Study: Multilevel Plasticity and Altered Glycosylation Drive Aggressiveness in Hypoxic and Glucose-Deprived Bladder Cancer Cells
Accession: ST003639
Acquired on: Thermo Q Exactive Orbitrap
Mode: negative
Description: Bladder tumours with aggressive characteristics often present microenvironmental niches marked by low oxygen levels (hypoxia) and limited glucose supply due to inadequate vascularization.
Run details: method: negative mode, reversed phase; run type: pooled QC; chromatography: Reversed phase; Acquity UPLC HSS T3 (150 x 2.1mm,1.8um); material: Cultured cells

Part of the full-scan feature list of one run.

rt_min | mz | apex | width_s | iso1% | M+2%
12.46 | 128.913 | 7.2e4 | 26 | - | -
12.46 | 156.991 | 5.5e4 | 18 | - | -
12.46 | 619.291 | 5.2e4 | 39 | - | -
12.46 | 881.521 | 4.6e4 | 21 | - | -
12.48 | 483.275 | 2.7e5 | 27 | 25 | -
12.48 | 135.951 | 5.8e4 | 41 | - | -
12.48 | 116.923 | 4.9e4 | 43 | - | -
12.50 | 420.244 | 7.3e4 | 12 | - | -
12.50 | 116.894 | 5.2e4 | 37 | - | -
12.50 | 884.541 | 4.3e4 | 8 | - | -
12.53 | 322.215 | 9.0e4 | 13 | - | -
12.53 | 156.990 | 6.0e4 | 12 | - | -
12.53 | 249.822 | 5.1e4 | 12 | - | -
12.53 | 183.042 | 4.6e4 | 18 | - | -
12.55 | 148.906 | 3.2e5 | 99 | - | -
12.55 | 128.996 | 1.5e5 | 17 | - | -
12.55 | 116.933 | 8.3e4 | 7 | - | -
12.55 | 111.019 | 5.9e4 | 38 | - | -
12.55 | 116.025 | 4.8e4 | 35 | - | -
12.57 | 381.233 | 6.6e5 | 16 | 21 | -
12.57 | 143.921 | 1.5e5 | 8 | - | -
12.57 | 229.998 | 5.2e4 | 59 | - | -
12.57 | 409.228 | 5.0e4 | 9 | - | -
12.57 | 203.056 | 4.6e4 | 22 | - | -
12.57 | 217.849 | 4.5e4 | 24 | - | -
12.57 | 346.757 | 4.5e4 | 10 | - | -
12.57 | 168.989 | 4.4e4 | 12 | - | -
12.57 | 150.042 | 4.1e4 | 8 | - | -
12.59 | 321.212 | 4.9e5 | 16 | - | -
12.59 | 464.697 | 8.1e4 | 31 | - | -
12.59 | 233.849 | 6.9e4 | 37 | - | -
12.59 | 116.923 | 5.8e4 | 12 | - | -
12.59 | 305.217 | 5.3e4 | 13 | - | -
12.61 | 180.033 | 3.6e5 | 151 | - | -
12.61 | 97.912 | 2.9e5 | 31 | - | -
12.61 | 94.980 | 1.6e5 | 202 | - | -
12.61 | 179.865 | 1.1e5 | 39 | - | -
12.61 | 222.006 | 9.6e4 | 27 | - | -
12.61 | 79.939 | 8.6e4 | 38 | - | -
12.61 | 81.960 | 8.4e4 | 47 | - | -
12.61 | 79.937 | 8.1e4 | 39 | - | -
12.61 | 98.955 | 6.6e4 | 51 | - | -
12.61 | 256.237 | 5.1e4 | 46 | - | -
12.61 | 224.876 | 5.0e4 | 21 | - | -
12.61 | 169.027 | 4.5e4 | 9 | - | -
12.64 | 290.807 | 1.7e5 | 34 | - | -
12.64 | 280.817 | 8.9e4 | 30 | - | -
12.64 | 127.996 | 8.2e4 | 239 | - | -
12.64 | 199.915 | 5.4e4 | 25 | - | -
12.64 | 260.831 | 5.0e4 | 26 | - | -
12.64 | 135.044 | 4.3e4 | 8 | - | -
12.66 | 167.943 | 1.9e5 | 50 | - | -
12.66 | 446.260 | 1.8e5 | 22 | - | -
12.66 | 203.873 | 1.2e5 | 48 | - | -
12.68 | 116.933 | 1.1e5 | 10 | - | -
12.68 | 178.877 | 9.0e4 | 18 | - | -
12.68 | 247.883 | 7.2e4 | 33 | - | -
12.70 | 176.881 | 6.6e5 | 31 | - | -
12.70 | 258.835 | 6.2e5 | 29 | - | -
12.70 | 133.944 | 2.9e5 | 50 | - | -
12.70 | 425.259 | 2.9e5 | 18 | - | -
12.70 | 176.873 | 2.6e5 | 35 | - | -
12.70 | 118.926 | 2.4e5 | 224 | - | -
12.70 | 109.941 | 2.4e5 | 35 | - | -
12.70 | 208.854 | 2.1e5 | 30 | - | -
12.70 | 506.698 | 1.0e5 | 35 | - | -
12.70 | 156.991 | 7.3e4 | 31 | - | -
12.70 | 446.749 | 6.9e4 | 18 | - | -
12.70 | 527.720 | 5.4e4 | 10 | - | -
12.70 | 150.030 | 4.7e4 | 9 | - | -
12.72 | 288.811 | 6.1e5 | 31 | - | -
12.72 | 139.937 | 3.8e5 | 38 | - | -
12.72 | 278.821 | 3.4e5 | 33 | - | -
12.72 | 143.907 | 1.4e5 | 35 | - | -
12.72 | 138.940 | 1.2e5 | 25 | - | -
12.72 | 137.932 | 1.2e5 | 47 | - | -
12.72 | 257.838 | 1.1e5 | 33 | - | -
12.72 | 380.687 | 9.9e4 | 17 | - | -
12.72 | 224.878 | 9.9e4 | 27 | - | -
12.72 | 347.227 | 8.2e4 | 13 | - | -
12.72 | 463.716 | 7.5e4 | 35 | - | -
12.72 | 110.975 | 6.0e4 | 73 | - | -
12.74 | 111.946 | 4.5e5 | 44 | - | -
12.74 | 143.896 | 2.0e5 | 25 | - | -
12.74 | 224.857 | 1.9e5 | 30 | - | -
12.74 | 127.926 | 1.1e5 | 58 | - | -
12.74 | 194.906 | 1.0e5 | 56 | - | -
12.74 | 133.051 | 7.4e4 | 166 | - | -
12.74 | 144.985 | 6.5e4 | 53 | - | -
12.74 | 115.076 | 5.7e4 | 9 | - | -
12.74 | 273.021 | 5.4e4 | 24 | - | -
12.77 | 207.846 | 1.4e5 | 29 | - | -
12.77 | 326.767 | 1.2e5 | 33 | - | -
12.77 | 169.874 | 1.1e5 | 236 | - | -
12.77 | 141.937 | 1.0e5 | 39 | - | -
12.77 | 426.263 | 8.2e4 | 14 | - | -
12.77 | 89.947 | 7.6e4 | 54 | - | -
12.77 | 227.862 | 7.4e4 | 30 | - | -
12.77 | 146.896 | 6.5e4 | 22 | - | -
12.79 | 224.022 | 1.8e5 | 33 | - | -
